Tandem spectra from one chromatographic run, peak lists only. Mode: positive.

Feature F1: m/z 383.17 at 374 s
123.0807	62
159.1173	59
171.1171	60
199.1121	66
203.1067	63
217.1235	62
227.1079	58
231.1380	64
241.1233	73
245.1174	70
259.1337	97
273.1128	64
287.1280	76
301.1437	72
305.1389	82
319.1545	96
333.1334	63
347.1494	73
348.1526	66
365.1593	72
366.1604	75
383.1655	100

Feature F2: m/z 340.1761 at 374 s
159.1173	16
171.1169	10
173.1328	12
199.1121	44
201.1277	20
207.1019	22
217.1228	35
227.1070	11
231.1382	15
245.1176	25
255.1018	14
259.1335	19
273.1123	21
277.1441	22
287.1282	15
291.1232	12
305.1390	100
305.1747	16
317.1120	11
323.1496	55
323.1858	12
340.1779	12

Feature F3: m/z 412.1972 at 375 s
117.0912	26
229.1228	21
243.1386	18
253.1229	18
257.1177	18
271.1335	36
285.1490	26
289.1439	22
299.1282	29
303.1595	21
313.1437	34
317.1389	45
331.1541	59
335.1493	21
345.1339	24
349.1651	45
359.1492	54
359.1870	23
363.1444	44
377.1600	100
377.1987	22
395.1714	61

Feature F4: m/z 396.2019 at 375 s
112.1123	20
227.1433	15
241.1230	15
255.1381	26
269.1536	23
283.1332	23
287.1283	17
287.1647	15
297.1487	26
301.1436	25
315.1594	61
319.1544	21
329.1392	23
333.1336	21
333.1698	42
343.1544	53
347.1501	22
361.1275	40
361.1655	100
379.1376	36
379.1761	69
396.2066	32

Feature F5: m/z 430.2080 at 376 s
215.1077	37
229.1233	38
257.1188	41
275.1284	39
285.1123	33
289.1438	43
303.1226	49
317.1390	74
321.1335	37
331.1542	58
335.1496	72
345.1339	51
349.1286	35
349.1656	64
353.1594	48
359.1503	35
363.1448	71
367.1781	52
377.1595	70
381.1546	52
395.1718	100
413.1848	34

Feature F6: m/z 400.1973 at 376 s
101.0601	26
115.0756	42
227.1073	24
245.1179	36
259.1337	42
273.1134	32
273.1491	30
287.1284	38
291.1234	24
291.1596	25
301.1442	33
305.1387	50
315.1237	25
319.1549	57
333.1340	40
337.1653	65
347.1494	57
347.1870	40
351.1453	53
365.1603	100
365.1984	31
383.1711	50

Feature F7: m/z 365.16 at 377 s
119.0860	23
157.1015	27
171.1170	29
173.0964	22
185.0966	25
199.1123	26
213.1279	23
227.1078	24
241.1225	33
255.1389	23
259.1334	28
287.1284	29
287.1644	24
301.1445	32
301.1804	23
305.1393	22
319.1552	31
329.1386	25
329.1758	28
347.1498	39
347.1862	31
365.1593	100

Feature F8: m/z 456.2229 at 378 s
229.1227	39
301.1441	50
315.1222	46
315.1597	53
325.1441	49
329.1388	40
343.1544	62
357.1705	64
361.1291	50
361.1645	57
371.1493	45
375.1368	45
375.1837	77
385.1624	52
389.1633	57
393.1478	54
403.1766	99
407.1239	41
421.1461	70
421.1952	100
439.1463	38
439.1994	40

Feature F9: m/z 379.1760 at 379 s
119.0856	21
157.1014	23
159.0810	21
171.1171	26
199.1120	23
213.1281	26
227.1078	21
241.1220	26
255.1375	29
259.1328	21
269.1181	24
269.1533	28
283.1334	28
297.1484	29
301.1440	34
315.1596	44
319.1558	25
329.1393	21
333.1686	33
343.1546	38
361.1654	59
379.1753	100

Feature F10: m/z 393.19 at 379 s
171.1171	41
183.1178	37
211.1119	41
229.1225	37
241.1228	46
255.1383	55
269.1199	47
269.1529	54
283.1333	40
297.1486	39
301.1444	44
311.1646	50
315.1228	37
315.1601	40
329.1389	39
329.1755	52
343.1550	41
347.1490	42
357.1713	48
375.1387	52
375.1833	74
393.1932	100

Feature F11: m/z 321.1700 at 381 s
119.0859	21
133.1015	24
145.1014	17
157.1018	19
159.1171	18
171.1173	16
173.0966	25
173.1322	16
187.1121	18
201.0913	15
201.1277	18
215.1075	21
215.1429	17
229.1231	19
243.1383	21
257.1544	30
261.1488	16
275.1637	23
285.1492	27
303.1232	20
303.1595	50
321.1694	100

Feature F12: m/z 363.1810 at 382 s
107.0855	20
157.1014	24
171.1173	21
173.0965	21
185.0966	20
199.1116	20
211.1132	20
229.1226	20
239.1435	23
243.1383	23
257.1530	24
271.1691	19
285.1491	35
299.1291	19
299.1646	30
303.1599	22
317.1391	20
317.1751	26
327.1597	32
345.1330	24
345.1738	53
363.1818	100

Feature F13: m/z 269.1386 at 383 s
99.0443	5
107.0858	5
121.0651	6
121.1014	5
125.0600	8
133.0650	5
149.0602	7
149.0964	8
163.1118	5
177.0915	7
177.1278	10
189.1277	8
191.1070	12
195.1021	5
205.1228	100
207.1383	6
209.1168	11
223.1332	26
233.1178	34
237.1125	8
251.1280	37
269.1365	22

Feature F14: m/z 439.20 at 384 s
107.0855	13
109.0648	13
119.0858	11
123.0804	12
135.0808	12
145.1013	11
155.0687	12
173.0964	13
189.0915	11
283.1330	12
287.1278	11
297.1489	16
301.1437	11
329.1383	13
343.1550	18
361.1659	12
366.1651	25
375.1802	11
403.1753	12
404.1812	13
421.1912	13
439.2006	100

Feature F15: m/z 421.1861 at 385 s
107.0859	22
109.0648	27
119.0856	21
135.0807	23
143.0855	22
159.1172	20
173.0967	23
183.1167	21
211.1122	20
223.1125	21
237.1287	21
241.1240	21
297.1491	31
315.1593	23
325.1445	27
343.1559	29
357.1706	30
375.1824	23
385.1613	21
389.1620	23
403.1764	44
421.1869	100

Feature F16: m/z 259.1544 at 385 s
79.0545	9
81.0702	8
83.0858	17
93.0700	7
97.1014	67
107.0857	29
109.1014	5
111.0808	5
125.0963	100
135.0806	22
143.1067	4
153.0913	19
157.1018	5
157.1226	5
171.1019	13
171.1172	4
189.1125	48
203.1281	42
213.1281	4
227.1187	4
241.0831	3
259.1543	44

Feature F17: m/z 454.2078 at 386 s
206.1182	46
224.1284	73
285.1490	39
299.1281	36
313.1434	50
327.1594	40
341.1387	43
345.1704	36
355.1533	44
355.1912	40
359.1493	59
373.1647	67
377.1627	38
387.1418	51
391.1769	60
401.1529	66
401.2057	51
405.1515	45
419.1644	100
419.2104	50
437.1821	85
447.3482	41

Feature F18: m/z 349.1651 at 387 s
145.1013	17
157.1018	19
171.1174	22
173.0959	19
173.1329	18
183.1169	17
187.1119	18
197.1327	17
201.1279	18
225.1287	21
229.1229	23
243.1382	30
257.1179	17
257.1538	20
271.1335	28
285.1488	35
289.1446	20
303.1597	35
313.1435	20
331.1548	51
331.1909	22
349.1647	100

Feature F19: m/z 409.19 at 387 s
135.0806	40
138.0916	64
145.1017	41
153.1024	52
157.1010	42
171.1152	49
225.1288	37
243.1376	38
267.1380	37
271.1334	48
285.1215	69
303.1593	41
313.1137	69
313.1450	41
327.1595	50
331.1539	60
345.1393	88
373.1635	41
376.2861	49
391.1758	61
391.2959	43
409.1875	100

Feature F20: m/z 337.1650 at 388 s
145.1015	23
157.1013	28
159.1172	30
161.0967	25
171.1172	31
173.0965	25
185.1326	22
199.1122	27
203.1069	27
213.1278	28
217.1225	27
227.1435	23
231.1383	27
241.1228	22
245.1544	24
259.1336	38
273.1490	50
291.1592	32
301.1437	39
319.1546	69
319.1906	24
337.1663	100

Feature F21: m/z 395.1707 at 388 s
109.0653	25
145.1019	27
157.1014	30
171.1170	28
187.1123	26
211.1126	26
229.1231	28
243.1381	26
253.1233	26
257.1159	26
271.1335	33
285.1489	36
299.1283	34
299.1648	36
303.1603	28
317.1392	39
331.1544	43
345.1343	27
359.1496	36
363.1441	27
377.1595	45
395.1696	100

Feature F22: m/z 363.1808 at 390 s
119.0857	27
145.1013	26
157.1016	29
173.0966	31
197.1328	25
199.1122	26
211.1127	30
229.1223	29
239.1443	29
243.1380	26
257.1173	25
257.1536	31
271.1339	25
281.1538	25
285.1490	34
299.1645	54
317.1387	29
317.1756	38
327.1596	44
345.1336	26
345.1711	58
363.1812	100

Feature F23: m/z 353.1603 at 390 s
135.0805	41
145.1012	50
159.1173	48
161.0965	40
173.0963	51
187.1121	46
201.0916	39
201.1278	45
215.1073	55
229.1227	67
243.1391	47
247.1324	46
257.1179	44
271.1696	41
275.1284	55
289.1437	46
303.1224	40
307.1544	42
317.1757	48
335.1491	73
336.1859	40
353.1596	100

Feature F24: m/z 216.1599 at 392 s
79.0545	2
81.0701	8
93.0700	8
95.0854	3
97.0650	5
97.1014	6
107.0857	3
111.1171	5
121.1014	38
131.0858	4
138.1280	11
139.1120	33
149.0965	10
156.1387	11
166.1230	4
167.1067	4
181.1223	2
184.1336	100
185.1176	2

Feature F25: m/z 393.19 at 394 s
109.0650	30
145.1015	27
159.1177	24
187.1123	25
241.1223	28
255.1383	27
269.1192	26
269.1540	38
283.1329	24
297.1486	32
301.1442	29
311.1638	25
315.1226	25
315.1599	33
329.1393	31
329.1756	37
343.1554	25
357.1704	31
361.1244	27
375.1356	26
375.1823	49
393.1906	100

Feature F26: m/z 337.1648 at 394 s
107.0857	29
119.0858	28
145.1014	28
157.1016	37
159.1171	35
161.0962	30
171.1170	40
173.0963	33
175.1120	44
203.1068	35
213.1277	40
217.1228	33
231.1020	34
231.1381	37
241.1223	29
259.1331	39
273.1489	47
277.1071	51
291.1595	34
301.1437	33
319.1547	57
337.1642	100

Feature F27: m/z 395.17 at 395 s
95.0858	35
107.0858	33
157.1013	30
173.0959	29
211.1124	28
215.1083	30
225.1285	30
229.1227	33
243.1386	34
257.1174	31
271.1339	36
285.1495	31
299.1279	40
313.1438	28
317.1389	52
331.1543	32
335.1490	30
349.1651	28
359.1474	30
363.1451	33
377.1574	47
395.1684	100

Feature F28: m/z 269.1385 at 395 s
93.0700	4
97.0649	5
109.0649	5
111.0805	4
127.0756	11
135.1171	4
139.0755	7
149.0600	9
149.0963	4
151.0393	9
167.0706	32
177.1276	4
179.0706	5
185.0812	5
191.1073	4
197.0811	10
205.1227	15
207.1382	8
223.1333	27
233.1175	9
251.1281	60
269.1385	100

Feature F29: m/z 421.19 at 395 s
107.0855	13
109.0648	15
119.0857	14
133.1014	15
145.1021	16
171.1171	14
173.0965	13
183.1168	15
187.1126	13
199.1115	14
255.1384	13
283.1333	14
297.1494	18
325.1436	21
339.1568	15
343.1554	20
357.1677	17
361.1678	14
375.1826	14
385.1624	18
403.1772	26
421.1848	100

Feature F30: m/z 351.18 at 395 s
107.0859	34
119.0856	39
145.1017	39
157.1014	42
159.0806	35
159.1170	38
171.1172	34
199.1122	38
203.1074	38
213.1276	40
231.1383	40
245.1173	38
245.1546	34
255.1389	39
259.1331	36
273.1493	48
287.1647	41
305.1384	36
315.1591	53
333.1335	40
333.1701	76
351.1808	100

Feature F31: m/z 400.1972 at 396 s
117.0546	34
231.1387	32
241.1231	29
245.1174	34
259.1333	45
273.1483	38
277.1438	34
287.1283	57
291.1591	30
301.1437	35
305.1386	56
315.1230	30
319.1544	67
323.1494	37
333.1335	60
337.1649	51
347.1491	62
347.1867	38
351.1443	61
365.1600	100
365.1973	37
383.1700	46

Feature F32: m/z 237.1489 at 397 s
93.0702	6
95.0493	5
107.0859	7
109.0650	8
121.0651	6
131.0856	7
133.1015	6
135.0806	8
137.0600	5
145.1013	5
149.0965	5
159.1172	23
163.0757	9
163.1118	5
173.1331	5
177.0914	8
177.1272	10
181.0863	13
191.1068	6
219.1030	6
219.1384	12
237.1488	100

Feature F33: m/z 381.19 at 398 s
119.0856	53
123.0808	62
157.1019	56
159.1174	64
171.1171	55
187.1122	60
203.1068	53
229.1230	63
231.1021	72
243.1384	60
257.1174	56
257.1548	70
275.1287	58
285.1492	82
303.1226	63
303.1598	66
313.1445	55
317.1753	75
331.1548	63
345.1710	80
363.1813	85
381.1893	100

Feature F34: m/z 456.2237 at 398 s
107.0860	39
161.0960	34
283.1336	31
297.1490	42
301.1442	32
315.1599	48
325.1432	40
329.1388	38
329.1763	34
343.1554	65
357.1706	47
361.1670	69
371.1497	56
375.1821	58
379.1786	46
389.1611	69
393.1953	36
403.1733	82
407.1752	55
421.1892	100
439.1990	34
447.3498	35

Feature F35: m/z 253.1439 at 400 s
95.0494	37
97.0650	16
105.0701	15
107.0857	20
109.0650	21
109.1014	17
111.0807	14
119.0859	17
123.0443	59
133.1015	21
137.0600	100
147.1172	19
151.1122	16
161.0966	15
175.1122	29
179.1068	15
193.0861	14
193.1228	40
207.1382	15
221.1177	33
235.1332	27
253.1435	37

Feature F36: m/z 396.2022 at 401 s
171.1169	15
173.0967	15
229.1228	13
241.1228	13
255.1385	21
269.1539	17
273.1495	17
283.1332	25
287.1288	13
287.1644	16
297.1488	23
301.1439	24
315.1596	43
319.1546	23
329.1382	18
333.1702	40
343.1547	41
347.1498	28
361.1277	15
361.1653	100
379.1370	18
379.1770	75

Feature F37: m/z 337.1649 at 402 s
107.0859	26
119.0857	31
145.1016	28
157.1018	30
159.1169	25
171.1170	25
185.1327	26
189.0917	24
199.1120	28
213.1279	30
217.1225	29
227.1435	29
231.1385	44
241.1233	28
245.1171	26
245.1544	30
259.1327	40
273.1490	53
291.1591	36
301.1439	33
319.1544	60
337.1642	100

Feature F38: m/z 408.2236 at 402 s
83.0493	4
101.0599	11
111.0442	27
129.0548	14
147.0654	4
169.0862	6
187.0967	100
227.1280	2
245.1386	25
373.1866	23

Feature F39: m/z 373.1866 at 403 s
83.0494	15
85.0286	3
95.0857	4
101.0599	25
111.0442	64
123.0805	4
129.0548	32
141.0911	3
147.0654	8
169.0865	17
187.0968	100
227.1277	11
245.1385	3
355.1527	2
373.1853	23

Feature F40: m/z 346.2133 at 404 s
109.0649	4
109.0761	12
121.1013	4
124.0872	100
161.0965	4
170.0927	52
191.1074	5
205.1226	4
219.1020	5
233.1169	6
237.1123	5
251.1288	8
261.1129	4
265.1425	5
269.1380	8
279.1228	12
282.1929	5
297.1333	10
300.2069	17
311.1485	8
328.1988	5
346.2112	37

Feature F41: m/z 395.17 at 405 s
109.0650	28
119.0857	35
145.1015	35
171.1173	28
175.1117	29
203.1064	29
211.1126	32
215.1069	37
229.1231	40
243.1389	37
271.1335	43
285.1490	38
299.1278	41
299.1642	33
317.1386	48
331.1585	35
331.1841	33
345.1324	29
359.1486	31
377.1569	50
377.2042	30
395.1673	100

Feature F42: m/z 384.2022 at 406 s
173.0961	21
229.1227	25
243.1392	33
257.1540	23
261.1487	23
271.1338	34
275.1281	23
285.1492	24
289.1441	47
303.1593	54
307.1542	28
317.1392	41
321.1334	22
321.1706	46
331.1545	47
331.1904	20
335.1499	53
349.1280	22
349.1652	100
349.2024	25
367.1381	19
367.1760	71

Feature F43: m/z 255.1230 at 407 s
85.0285	8
95.0858	8
107.0857	13
115.0392	37
121.1014	10
123.0807	13
135.0807	25
149.0964	20
153.0915	12
155.0710	8
159.0807	9
163.0757	15
167.0342	8
167.0709	8
177.0914	32
181.0864	10
195.1019	30
205.0863	17
223.0971	100
237.1118	10
237.1482	9
255.1216	10

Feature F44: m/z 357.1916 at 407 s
89.0599	2
95.0493	2
95.0857	2
113.0235	3
123.0443	3
151.0393	3
151.1119	3
179.1069	6
207.1020	16
225.1122	4
251.1282	69
269.1384	11
295.1542	7
313.1646	12
357.1917	100

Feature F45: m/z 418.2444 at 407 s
83.0494	8
85.0287	2
95.0856	3
101.0599	13
111.0442	44
123.0805	3
128.1072	42
129.0548	20
141.0910	2
147.0654	5
156.1023	67
169.0862	19
187.0968	17
205.1227	4
214.1441	17
227.1282	17
233.1176	6
245.1387	100
277.1434	4
383.2147	2
400.2346	7

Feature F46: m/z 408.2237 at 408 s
83.0494	4
101.0599	12
111.0442	28
129.0547	14
147.0654	4
169.0863	6
187.0967	100
227.1278	3
245.1386	20
373.1866	27

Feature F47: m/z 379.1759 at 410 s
107.0856	20
109.0649	21
119.0859	21
157.1011	21
185.1323	19
199.1116	21
213.1273	20
241.1233	24
255.1374	28
259.1324	21
269.1542	20
273.1495	20
283.1337	28
297.1492	21
301.1438	30
315.1598	41
319.1552	23
333.1704	25
343.1541	28
361.1654	47
362.1652	22
379.1750	100

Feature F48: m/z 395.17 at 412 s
83.0495	41
101.0599	28
109.0650	28
121.1013	25
151.0755	26
157.1014	33
171.1170	27
173.0968	28
199.1125	30
211.1125	25
213.1277	25
215.1071	30
229.1218	28
257.1179	25
257.1537	32
271.1338	32
299.1278	26
317.1389	40
331.1540	28
345.1344	26
377.1542	43
395.1678	100

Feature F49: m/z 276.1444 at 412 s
87.0443	23
155.0706	100
173.0812	20
191.0915	3
241.1073	11
259.1180	46
276.1432	12

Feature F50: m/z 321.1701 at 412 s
119.0857	23
123.0806	48
137.0963	28
145.1013	21
157.1013	22
159.1172	27
171.1171	24
173.0962	23
173.1331	23
197.1330	22
201.0921	24
201.1275	30
215.1075	21
215.1428	23
229.1231	21
243.1384	43
257.1544	36
261.1493	36
275.1648	30
285.1490	47
303.1593	63
321.1696	100

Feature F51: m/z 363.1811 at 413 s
93.0700	22
157.1018	29
171.1168	25
173.0964	23
183.1166	26
197.1342	21
211.1125	20
215.1075	27
229.1229	24
239.1442	27
243.1385	21
257.1538	31
271.1338	23
271.1690	31
285.1491	30
299.1649	39
303.1598	21
317.1758	38
327.1599	35
345.1334	22
345.1710	59
363.1808	100

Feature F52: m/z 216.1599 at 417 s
86.0967	80
128.1072	73
170.1179	100
174.1492	12
216.1597	3

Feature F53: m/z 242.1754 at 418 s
83.0858	4
100.0758	12
100.1122	15
111.0442	17
115.0756	3
128.0708	36
129.0549	2
143.0705	3
161.0811	2
182.1543	27
210.1493	100
242.1719	19

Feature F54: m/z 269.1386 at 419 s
121.0649	3
123.0442	8
125.0598	10
149.0599	3
167.0705	17
223.1332	100
251.1280	31
269.1382	4

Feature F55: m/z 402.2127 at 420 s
117.0549	63
139.0759	25
163.0760	28
175.1122	100
207.1015	28
217.1223	51
229.1228	26
247.1329	32
261.1483	57
275.1281	36
279.1590	26
289.1436	39
303.1592	25
307.1541	46
317.1388	38
321.1338	26
321.1703	39
335.1490	61
335.1870	26
349.1653	36
353.1595	53
367.1762	53

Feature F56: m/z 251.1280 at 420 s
95.0493	3
97.0650	2
107.0858	3
121.0651	6
123.0443	15
125.0600	19
131.0858	2
145.1017	2
149.0601	5
149.0962	3
159.1174	2
163.1119	2
167.0707	23
173.0963	2
177.0914	2
177.1276	3
191.1066	3
205.1227	5
223.1335	100
233.1178	3
233.1533	2
251.1282	13

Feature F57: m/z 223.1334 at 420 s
95.0494	12
99.0806	15
107.0858	13
119.0858	10
121.0650	22
121.1015	15
123.0443	41
123.0806	11
125.0600	23
135.1171	11
139.1120	13
145.1013	9
149.0601	12
149.0963	11
159.1173	13
163.0757	13
163.1121	25
165.0913	12
167.0707	43
177.1279	21
205.1228	22
223.1332	100

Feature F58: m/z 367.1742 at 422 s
119.0857	6
133.0761	7
157.1022	5
161.0600	5
173.1331	7
187.1119	5
217.1230	12
229.1225	6
243.1389	6
257.1183	5
257.1543	5
260.2010	6
271.1328	6
289.1432	7
303.1596	5
317.1385	6
322.2023	5
331.1533	5
335.1471	5
349.1655	6
350.2044	6
367.1731	100

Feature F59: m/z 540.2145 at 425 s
91.0392	14
103.0392	100
133.0498	24
223.0818	6

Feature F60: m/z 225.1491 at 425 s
85.0651	8
95.0857	14
99.0443	7
105.0701	9
107.0857	16
109.1014	100
113.0599	6
119.0858	10
121.1014	20
123.0807	12
131.0858	7
137.0964	8
147.0808	7
147.1171	19
149.0964	30
151.0757	9
161.1329	8
165.0914	72
165.1277	14
189.1277	17
207.1383	19
225.1488	33

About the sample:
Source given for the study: environmental samples
Instrument: Q Exactive
Preparation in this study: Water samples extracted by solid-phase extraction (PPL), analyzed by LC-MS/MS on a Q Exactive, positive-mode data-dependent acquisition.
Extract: solid-phase extraction (PPL)
Setting: coral reef, Moorea
Material: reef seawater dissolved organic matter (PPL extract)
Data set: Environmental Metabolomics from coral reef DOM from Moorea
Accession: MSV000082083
